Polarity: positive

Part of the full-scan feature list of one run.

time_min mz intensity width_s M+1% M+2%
0.71 182.961 4.5e2 4 - -
0.71 640.879 3.7e2 3 - -
0.71 641.877 3.1e2 4 - -
0.71 382.927 2.7e2 4 - -
0.71 669.835 2.4e2 4 - -
0.71 413.879 2.1e2 2 - -
0.71 225.987 2.1e2 4 - -
0.71 384.928 2.0e2 4 - -
0.71 183.964 1.6e2 4 - -
0.71 128.021 1.4e2 5 - -
0.71 524.901 9.7e1 4 - -
0.71 270.948 9.5e1 4 - -
0.71 444.832 9.4e1 3 - -
0.71 452.895 7.2e1 4 - -
0.71 702.794 6.6e1 3 - -
0.71 557.857 6.2e1 3 - -
0.71 296.941 6.1e1 5 - -
0.71 614.878 5.7e1 3 - -
0.72 200.972 3.6e2 4 - -
0.72 112.006 3.5e2 4 - -
0.72 111.009 3.4e2 4 - -
0.72 638.884 3.0e2 3 - -
0.72 213.916 2.8e2 4 25 19
0.72 140.962 2.2e2 5 - -
0.72 671.831 2.1e2 4 68 50
0.72 642.871 2.0e2 3 - -
0.72 224.991 2.0e2 4 - -
0.72 184.962 1.8e2 4 - -
0.72 670.837 1.7e2 4 - -
0.72 268.947 1.7e2 4 - -
0.72 383.929 1.5e2 3 - -
0.72 202.972 1.5e2 4 16 -
0.72 643.866 1.4e2 4 - -
0.72 414.883 1.3e2 3 - -
0.72 151.036 1.3e2 4 - -
0.72 231.924 1.1e2 4 25 -
0.72 415.876 1.1e2 3 - -
0.72 410.923 1.0e2 4 - -
0.72 112.969 9.7e1 4 - -
0.72 526.903 8.9e1 3 - -
0.72 411.922 8.1e1 3 - -
0.72 412.916 7.9e1 3 - -
0.72 525.904 7.5e1 3 - -
0.72 612.889 7.4e1 4 - -
0.72 441.878 7.1e1 4 - -
0.72 610.880 6.8e1 3 - -
0.72 613.874 6.5e1 4 - -
0.72 755.842 5.7e1 3 - -
0.73 109.999 7.9e2 3 - -
0.73 254.941 2.2e2 4 - -
0.73 114.988 1.7e2 5 - -
0.73 201.976 1.2e2 4 - -
0.73 299.902 1.1e2 3 - -
0.73 255.940 8.2e1 4 - -
0.73 269.950 7.8e1 2 - -
0.76 320.865 7.4e2 2 - -
0.76 304.892 2.6e2 3 - -
0.76 351.819 1.8e2 2 - -
0.77 258.901 3.3e2 4 - -
0.77 494.808 3.0e2 2 - -
0.77 426.820 2.5e2 3 - -
0.77 478.834 2.2e2 2 - -
0.78 274.872 1.2e3 4 - -
0.78 190.912 4.0e2 3 - -
0.78 276.872 3.3e2 3 - -
0.78 358.835 1.3e2 3 - -
0.78 192.912 7.6e1 3 - -
0.79 348.818 2.2e2 2 - -
0.79 432.775 1.6e2 4 - -
0.79 568.749 1.5e2 3 - -
0.79 122.923 1.3e3 4 - -
0.79 364.792 2.6e2 2 - -
0.79 196.871 2.4e2 4 - -
0.79 124.923 2.4e2 3 - -
0.79 214.843 1.7e2 3 - -
0.79 590.687 1.4e2 4 - -
0.79 448.753 1.2e2 4 - -
0.79 838.590 1.1e2 3 - -
0.79 912.556 8.8e1 2 - -
0.79 616.676 8.6e1 2 - -
0.79 980.532 8.1e1 3 - -
0.79 1092.480 7.8e1 3 - -
0.79 434.773 6.8e1 2 - -
0.80 290.846 1.9e3 3 - -
0.80 206.884 1.2e3 3 - -
0.80 208.885 3.4e2 3 - -
0.80 444.796 6.1e1 5 - -
0.82 112.896 8.3e2 2 - -
0.83 185.033 4.6e2 2 - -
0.83 296.065 1.4e2 3 - -
0.83 175.120 1.4e2 3 - -
0.83 724.620 6.3e1 3 - -
0.84 174.894 1.5e2 5 - -
0.84 452.761 9.9e1 3 - -
0.84 105.111 9.0e1 3 - -
0.84 316.827 7.7e1 3 - -
0.85 258.109 2.3e2 2 - -
0.85 147.076 2.2e2 4 - -
0.85 186.018 1.6e2 2 - -
0.85 305.133 9.9e1 3 - -
0.85 294.849 9.4e1 4 - -
0.85 430.774 8.8e1 3 - -
0.85 130.048 3.8e2 4 11 -
0.85 102.055 9.4e1 3 - -
0.86 148.059 4.9e2 3 - -
0.86 104.071 1.7e2 3 - -
0.87 203.052 2.7e2 5 - -
0.87 219.027 1.5e2 6 - -
0.87 215.019 1.5e2 4 - -
0.89 197.010 1.1e2 2 - -
0.90 455.115 5.0e2 2 19 -
0.91 293.062 6.9e2 2 - -
0.91 116.068 4.2e2 3 15 -
0.91 263.016 4.0e2 8 - -
0.91 247.042 3.6e2 7 - -
0.93 162.078 9.7e1 2 - -
0.93 868.266 6.9e1 2 - -
0.94 543.128 9.1e2 4 23 12
0.94 348.067 8.7e2 3 - -
0.94 343.123 2.5e2 2 - -
0.94 127.038 2.5e2 3 - -
0.94 276.118 2.1e2 3 - -
0.94 145.050 1.8e2 2 - -
0.94 1065.306 1.5e2 3 - -
0.94 1049.332 1.4e2 2 - -
0.94 528.160 9.6e1 3 - -
0.94 484.116 9.4e1 3 - -
0.94 161.094 8.1e1 5 - -
0.94 476.162 7.9e1 4 - -
0.94 709.213 7.3e1 3 - -
0.94 448.164 7.0e1 4 - -
0.94 541.132 6.0e1 3 - -
0.95 381.065 3.4e3 5 - -
0.95 365.094 2.2e3 4 - -
0.95 382.075 1.0e3 4 - -
0.95 383.076 7.6e2 4 17 -
0.95 707.215 5.8e2 3 - -
0.95 366.105 5.1e2 4 30 -
0.95 723.194 4.6e2 3 31 20
0.95 738.149 1.2e2 3 59 -
0.95 279.045 1.1e2 3 - -
0.95 712.184 7.9e1 2 - -
0.96 643.168 8.2e1 3 - -
0.96 805.173 6.5e1 5 - -
0.96 1201.226 6.3e1 2 - -
0.96 859.112 1.1e2 6 - -
0.97 118.086 2.1e2 4 - -
0.97 517.004 1.5e2 6 - -
0.97 843.148 1.4e2 6 - -
0.98 460.202 1.9e2 4 - -
0.99 501.030 1.5e2 7 - -
0.99 277.033 8.8e1 6 - -
1.11 242.991 9.5e1 6 - -
1.12 227.016 6.7e1 10 - -
1.31 118.085 2.2e2 3 7 -
1.32 348.066 8.4e2 4 17 -
1.32 277.033 7.2e1 3 - -
1.33 261.057 8.8e1 3 - -
1.33 217.131 6.0e1 3 - -
1.33 161.092 6.0e1 3 - -
1.37 185.008 1.0e2 8 - -
1.43 150.058 1.1e2 7 - -
1.43 133.033 7.6e1 6 - -
1.43 365.106 6.3e1 9 - -
1.50 242.992 9.8e1 9 - -
1.53 227.017 1.5e2 8 - -
1.53 169.014 1.2e2 8 - -
1.53 242.989 8.5e1 5 - -
1.57 438.979 7.7e1 6 - -
1.58 393.983 1.2e2 7 20 -
1.58 129.018 1.2e2 8 - -
1.58 139.003 1.2e2 8 - -
1.58 437.974 9.0e1 7 - -
1.59 215.018 1.2e2 9 - -
1.73 337.089 7.3e1 7 29 -
1.80 165.052 5.0e2 5 - -
1.80 123.042 4.9e2 5 - -
1.80 166.060 6.9e1 5 - -
1.80 124.049 6.1e1 3 - -
1.81 643.168 2.5e2 4 30 17
1.82 322.082 3.0e2 3 28 -
1.82 514.124 7.7e1 5 - -
1.82 130.051 6.9e1 8 - -
1.83 330.061 8.2e1 5 - -
1.83 332.133 2.1e2 3 - -
1.85 229.156 7.8e1 12 12 -
1.85 113.036 6.1e1 3 - -
1.89 484.112 1.1e2 4 - -
1.89 182.078 5.8e2 3 - -
1.89 165.053 4.4e2 4 - -
1.89 613.159 4.1e2 3 30 17
1.89 307.078 3.5e2 4 26 -
1.89 136.076 2.4e2 4 - -
1.89 147.046 9.9e1 4 16 -
1.89 308.082 9.9e1 4 - -
1.89 183.086 8.4e1 5 - -
1.89 666.071 5.8e1 3 - -
1.90 346.055 1.2e2 4 - -
1.90 101.023 1.0e2 4 - -
1.91 241.154 6.0e1 8 - -
